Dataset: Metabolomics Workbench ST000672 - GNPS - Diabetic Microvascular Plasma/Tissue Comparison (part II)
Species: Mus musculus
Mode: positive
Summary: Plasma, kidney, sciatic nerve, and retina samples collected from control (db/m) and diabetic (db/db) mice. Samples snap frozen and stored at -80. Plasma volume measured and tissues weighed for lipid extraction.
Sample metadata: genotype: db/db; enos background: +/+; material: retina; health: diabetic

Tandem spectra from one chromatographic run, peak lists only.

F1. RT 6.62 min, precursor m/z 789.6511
TALL (over 50%)	731.6077
MEDIUM (10 to 50%)	184.0732	730.4870
SHORT (up to 10%)	185.0771	186.0771	604.5436	606.4713	606.4952	648.4996	729.4854	746.4558	787.0446

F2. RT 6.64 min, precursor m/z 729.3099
TALL (over 50%)	184.0728	711.5976
MEDIUM (10 to 50%)	264.2705	265.2689	364.2834	365.2823	548.5438	549.5527
SHORT (up to 10%)	362.2721	366.2770	367.2709	530.5264	549.5318	710.5904

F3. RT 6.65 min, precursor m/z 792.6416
TALL (over 50%)	651.5336
MEDIUM (10 to 50%)	184.0730	734.5684
SHORT (up to 10%)	341.3043

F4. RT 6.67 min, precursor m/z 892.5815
TALL (over 50%)	751.5627	834.6013	892.5872
MEDIUM (10 to 50%)	832.5434
SHORT (up to 10%)	184.0724	550.5479	568.5708	652.5284	734.5659	761.5737	761.5925	831.9125

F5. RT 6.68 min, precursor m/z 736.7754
TALL (over 50%)	184.0721	185.0746
MEDIUM (10 to 50%)	186.0764	734.2234
SHORT (up to 10%)	86.0975	124.9991	166.0618	479.3312	480.3336	497.3423	498.3442	553.5103

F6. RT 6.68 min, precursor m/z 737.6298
TALL (over 50%)	184.0729
MEDIUM (10 to 50%)	185.0758	186.0772
SHORT (up to 10%)	124.9996	187.0793	735.2289

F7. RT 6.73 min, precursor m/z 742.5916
TALL (over 50%)	184.0733	601.5171
MEDIUM (10 to 50%)	627.5364	734.5648
SHORT (up to 10%)	125.0002	341.3064	502.3247	740.2028

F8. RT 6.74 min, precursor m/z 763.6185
TALL (over 50%)	184.0737
MEDIUM (10 to 50%)	185.0767	186.0779
SHORT (up to 10%)	125.0001	187.0808	761.1559

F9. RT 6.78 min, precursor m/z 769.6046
TALL (over 50%)	628.5378	760.5847	761.5885
MEDIUM (10 to 50%)	184.0734
SHORT (up to 10%)	185.0776	341.3044	342.3082	627.5347	762.5914

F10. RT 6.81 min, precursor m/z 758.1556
TALL (over 50%)	184.0730
SHORT (up to 10%)	124.9998	185.0741	698.4680	734.5604	739.6062	740.5990	756.5389

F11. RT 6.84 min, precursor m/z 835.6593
TALL (over 50%)	184.0729
MEDIUM (10 to 50%)	125.0002	185.0754	832.9373
SHORT (up to 10%)	86.0984	184.9615	524.3698	525.3744

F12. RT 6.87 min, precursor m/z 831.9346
TALL (over 50%)	651.5312	811.6006
MEDIUM (10 to 50%)	184.0735	367.1895	603.5289	744.5669	810.6000	812.6071
SHORT (up to 10%)	341.3054	354.2780	385.2898	653.2240	788.4537	792.5504

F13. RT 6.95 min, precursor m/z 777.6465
TALL (over 50%)	184.0737	414.3080	636.5438	777.6420
MEDIUM (10 to 50%)	364.2626	365.2662	385.2744	386.2778	392.2927	393.2966	413.3058
SHORT (up to 10%)	537.3105	627.5345	759.5492

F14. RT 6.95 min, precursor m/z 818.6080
TALL (over 50%)	677.5500	760.5837
MEDIUM (10 to 50%)	184.0732
SHORT (up to 10%)	367.3203	633.5771

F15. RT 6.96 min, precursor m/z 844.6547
TALL (over 50%)	786.5993
MEDIUM (10 to 50%)	184.0728
SHORT (up to 10%)	659.5957	703.5682	761.5885	835.6028	836.6115

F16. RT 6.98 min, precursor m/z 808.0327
TALL (over 50%)	184.0735
MEDIUM (10 to 50%)	185.0774	652.5407	666.5530	782.5641	786.5966	787.6047	788.6033
SHORT (up to 10%)	599.5069	625.5043	651.5232	757.5404	783.5554	805.5229

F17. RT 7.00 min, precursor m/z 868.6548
TALL (over 50%)	810.6003
MEDIUM (10 to 50%)	184.0728	868.6531
SHORT (up to 10%)	683.5986

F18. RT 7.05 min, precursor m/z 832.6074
TALL (over 50%)	649.5149	773.5090
MEDIUM (10 to 50%)	184.0732
SHORT (up to 10%)	627.5315	774.5958	810.5977	811.6006	829.9173

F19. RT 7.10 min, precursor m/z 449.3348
TALL (over 50%)	59.0623	449.3413
SHORT (up to 10%)	350.3481

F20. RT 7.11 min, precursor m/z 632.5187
TALL (over 50%)	313.2731	632.5259
MEDIUM (10 to 50%)	285.2181	311.2565	359.2584	597.4918	615.4948
SHORT (up to 10%)	159.1169	201.1630	257.2406	267.2063	308.2974	535.5276	597.4620

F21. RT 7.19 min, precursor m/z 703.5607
TALL (over 50%)	339.2900	340.2920	562.5253
MEDIUM (10 to 50%)	184.0731	313.2738	314.2780	364.2619	365.2649	390.2771	391.2793
SHORT (up to 10%)	311.2581	312.2620	463.3002	685.5338

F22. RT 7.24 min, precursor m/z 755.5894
TALL (over 50%)	614.5560
MEDIUM (10 to 50%)	361.2734	362.2770	363.2804	364.2838	392.2918	393.2961	394.2976	395.3003	613.5477
SHORT (up to 10%)	295.3205	486.2884	612.5411	737.5589

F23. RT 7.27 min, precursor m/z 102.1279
TALL (over 50%)	102.1296
MEDIUM (10 to 50%)	60.0480	60.0847
SHORT (up to 10%)	53.0111	57.0717	58.0692	59.8994	72.0816	74.0993

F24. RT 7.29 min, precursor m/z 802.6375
TALL (over 50%)	744.5898
MEDIUM (10 to 50%)	184.0730
SHORT (up to 10%)	385.2736	418.3069	661.5546	742.5041	749.4559	759.5189

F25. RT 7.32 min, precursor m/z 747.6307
TALL (over 50%)	606.5531
MEDIUM (10 to 50%)	184.0733
SHORT (up to 10%)	185.0766	605.5497	745.2151

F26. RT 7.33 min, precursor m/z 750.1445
TALL (over 50%)	184.0734	606.5496	608.5602
MEDIUM (10 to 50%)	185.0757	185.0828	387.2911	390.2753	607.5449	607.5712	609.5262	609.5610	707.4921	720.5309	720.5575

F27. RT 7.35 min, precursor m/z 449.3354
TALL (over 50%)	59.0632
SHORT (up to 10%)	368.3417

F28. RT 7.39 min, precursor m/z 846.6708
TALL (over 50%)	788.6169
MEDIUM (10 to 50%)	184.0734	661.6119	846.6625
SHORT (up to 10%)	705.5816	763.6019

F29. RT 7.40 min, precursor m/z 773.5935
TALL (over 50%)	632.5666	773.5972
MEDIUM (10 to 50%)	184.0726	762.5950
SHORT (up to 10%)	478.3260	579.5307	601.5146	605.5488	630.5450	631.5574	631.5831	725.5047	763.6036	771.1740

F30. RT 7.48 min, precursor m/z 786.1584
TALL (over 50%)	184.0730
MEDIUM (10 to 50%)	762.5936	784.5900
SHORT (up to 10%)	124.9992	146.9808	602.5100	724.5020	726.5053	760.5739	763.6097	764.6124	765.6241	767.6478	783.5762

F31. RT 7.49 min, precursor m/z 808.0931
TALL (over 50%)	808.0901
MEDIUM (10 to 50%)	184.0728	504.3466
SHORT (up to 10%)	185.0773	505.3477	506.3600	507.3650	605.5528	606.5507	665.4520	665.9619	666.2841	767.4907	788.6155

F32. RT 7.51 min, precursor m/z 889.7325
TALL (over 50%)	788.6183
MEDIUM (10 to 50%)	184.0745
SHORT (up to 10%)	789.6197	790.6247	810.5975	845.5846	889.7262

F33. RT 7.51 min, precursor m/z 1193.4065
TALL (over 50%)	788.6183	810.5968	1193.4062
SHORT (up to 10%)	184.0723	627.5365	751.5232	762.6093	784.5966	785.5930	786.5985	789.6299	790.6114	811.6077	837.6157

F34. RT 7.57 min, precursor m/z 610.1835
TALL (over 50%)	355.0693	575.5040	610.1841
MEDIUM (10 to 50%)	313.2741	337.2724
SHORT (up to 10%)	147.0610	221.0846	263.2366	267.0016	281.0508	400.9852	415.0368	577.1246	593.5127

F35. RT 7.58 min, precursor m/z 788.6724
TALL (over 50%)	184.0733
MEDIUM (10 to 50%)	786.1024
SHORT (up to 10%)	86.0979	125.0002	166.0625	184.8566	184.9626	185.1684	504.3448	506.3609	524.3715	605.5499

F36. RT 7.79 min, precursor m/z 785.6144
TALL (over 50%)	767.6575
MEDIUM (10 to 50%)	264.2692	602.5199	605.6036	644.5970	726.5099
SHORT (up to 10%)	146.9810	184.0733	265.2716	580.5364	587.5953	604.6065	623.6123	725.5139

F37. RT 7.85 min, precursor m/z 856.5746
TALL (over 50%)	856.5827
MEDIUM (10 to 50%)	673.5173	797.5051
SHORT (up to 10%)	342.1319	396.2438	397.2415	460.2130	478.2173	651.5333	761.5023	791.5632	793.6802	811.6859	832.6754

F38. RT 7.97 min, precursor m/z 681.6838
TALL (over 50%)	664.4561	681.6860
MEDIUM (10 to 50%)	88.1127	496.2691	552.3353	576.5731	608.3898
SHORT (up to 10%)	440.2045	495.2707	551.3243	558.5576	594.5809	607.3901	664.5610

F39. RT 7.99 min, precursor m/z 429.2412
TALL (over 50%)	429.2387
MEDIUM (10 to 50%)	165.0892	383.3314
SHORT (up to 10%)	88.1133	89.1127	102.1351	187.1119	205.1256	272.1531

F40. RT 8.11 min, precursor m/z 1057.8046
TALL (over 50%)	667.5245
MEDIUM (10 to 50%)	998.6147	1057.8132
SHORT (up to 10%)	413.2659	874.6082	997.6115	1018.7071	1018.7374	1040.7950

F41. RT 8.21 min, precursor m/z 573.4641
TALL (over 50%)	573.4623
MEDIUM (10 to 50%)	59.0626	500.4505
SHORT (up to 10%)	367.1976

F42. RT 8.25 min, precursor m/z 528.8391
TALL (over 50%)	367.1912
MEDIUM (10 to 50%)	507.3517	528.8385
SHORT (up to 10%)	86.0988	162.9400	166.0585	191.0386	259.0949	491.2646

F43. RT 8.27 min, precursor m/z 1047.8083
TALL (over 50%)	651.5306	1030.7821
MEDIUM (10 to 50%)	184.0730	282.2777	1018.7261
SHORT (up to 10%)	623.5022	656.5894	657.6170	1040.7347

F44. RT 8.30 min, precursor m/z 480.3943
TALL (over 50%)	88.1135	480.3964
MEDIUM (10 to 50%)	89.1159
SHORT (up to 10%)	88.0774	90.1192	372.9619	463.1203	463.3815

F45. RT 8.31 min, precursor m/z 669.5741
TALL (over 50%)	651.6365
MEDIUM (10 to 50%)	59.0626	279.1019	385.2773	633.6404	650.6539
SHORT (up to 10%)	284.2954	329.2469	481.3567

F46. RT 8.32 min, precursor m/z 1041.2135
TALL (over 50%)	857.6409	981.6331
MEDIUM (10 to 50%)	858.6459	982.6362
SHORT (up to 10%)	834.6774	835.6649	836.6592	1038.3768

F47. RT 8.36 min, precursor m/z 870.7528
TALL (over 50%)	870.7438
MEDIUM (10 to 50%)	794.6852
SHORT (up to 10%)	59.0623	184.0734	614.6243	632.6164	632.6396	650.6477	785.5578	785.5897	810.5689	810.5970	812.6133	812.7018

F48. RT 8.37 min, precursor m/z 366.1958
TALL (over 50%)	279.0925
MEDIUM (10 to 50%)	88.1137	201.0461	366.1996
SHORT (up to 10%)	102.1308	181.0514	196.1425	223.0990	239.1569	282.1902	283.1487

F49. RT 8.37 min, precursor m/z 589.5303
TALL (over 50%)	589.5269
MEDIUM (10 to 50%)	59.0635	516.4686
SHORT (up to 10%)	553.2841

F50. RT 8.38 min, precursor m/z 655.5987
TALL (over 50%)	637.5521	637.6268
MEDIUM (10 to 50%)	59.0635	293.2328	311.2421	382.3032	385.2748	387.2892	517.3687	550.5049	582.5148	619.6082
SHORT (up to 10%)	227.1775	282.2791

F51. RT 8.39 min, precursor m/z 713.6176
TALL (over 50%)	713.6203
MEDIUM (10 to 50%)	59.0632
SHORT (up to 10%)	88.1126	89.1214	102.1298	413.2646	413.2833	440.3823	628.6135	640.5742	645.5420	695.5720	696.4555

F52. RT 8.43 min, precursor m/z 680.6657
TALL (over 50%)	680.6675
MEDIUM (10 to 50%)	59.0633	663.4558
SHORT (up to 10%)	264.2679	383.3217	439.2064	495.2602	495.2825	551.3289	565.5320	604.5999	607.3943	622.6033	678.4926

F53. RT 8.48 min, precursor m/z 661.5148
TALL (over 50%)	661.5230
SHORT (up to 10%)	271.1154

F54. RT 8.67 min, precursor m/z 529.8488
TALL (over 50%)	367.1941	529.8490
MEDIUM (10 to 50%)	509.3612
SHORT (up to 10%)	368.2026

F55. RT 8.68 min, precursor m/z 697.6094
TALL (over 50%)	697.6066
MEDIUM (10 to 50%)	59.0625
SHORT (up to 10%)	254.2604	312.3001	413.2677	580.5443	582.5383	599.4941	599.5068	624.3880	680.4510

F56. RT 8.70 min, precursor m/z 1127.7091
TALL (over 50%)	1127.6959
MEDIUM (10 to 50%)	1042.7260	1069.7429
SHORT (up to 10%)	859.6516	859.6832	885.6918	886.6882	983.6545	1010.6717	1010.7227	1068.7374	1124.0321

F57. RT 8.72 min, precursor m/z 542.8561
TALL (over 50%)	367.1937	542.8570
MEDIUM (10 to 50%)	535.3811
SHORT (up to 10%)	86.0997	125.0001	163.0137	507.3380

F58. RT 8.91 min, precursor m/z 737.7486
TALL (over 50%)	737.7474
MEDIUM (10 to 50%)	88.1133	184.0727	579.5398	632.6374	702.5762
SHORT (up to 10%)	179.0015	186.0800	432.2830	650.6313	702.6236	720.5095	720.5347	720.5835

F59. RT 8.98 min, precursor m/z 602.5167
TALL (over 50%)	602.5164
MEDIUM (10 to 50%)	88.1127
SHORT (up to 10%)	133.0856	212.1168	367.1943	385.3263	416.2745	417.2612	507.1707	525.2137	529.4673	542.2882	542.8833	550.3271

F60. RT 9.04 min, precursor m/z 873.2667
TALL (over 50%)	873.2634
MEDIUM (10 to 50%)	184.0736	786.6085
SHORT (up to 10%)	59.0650	185.0800	186.0715	478.3193	687.6271	688.6299	720.5435	756.5598	813.5037	814.4903	815.6346
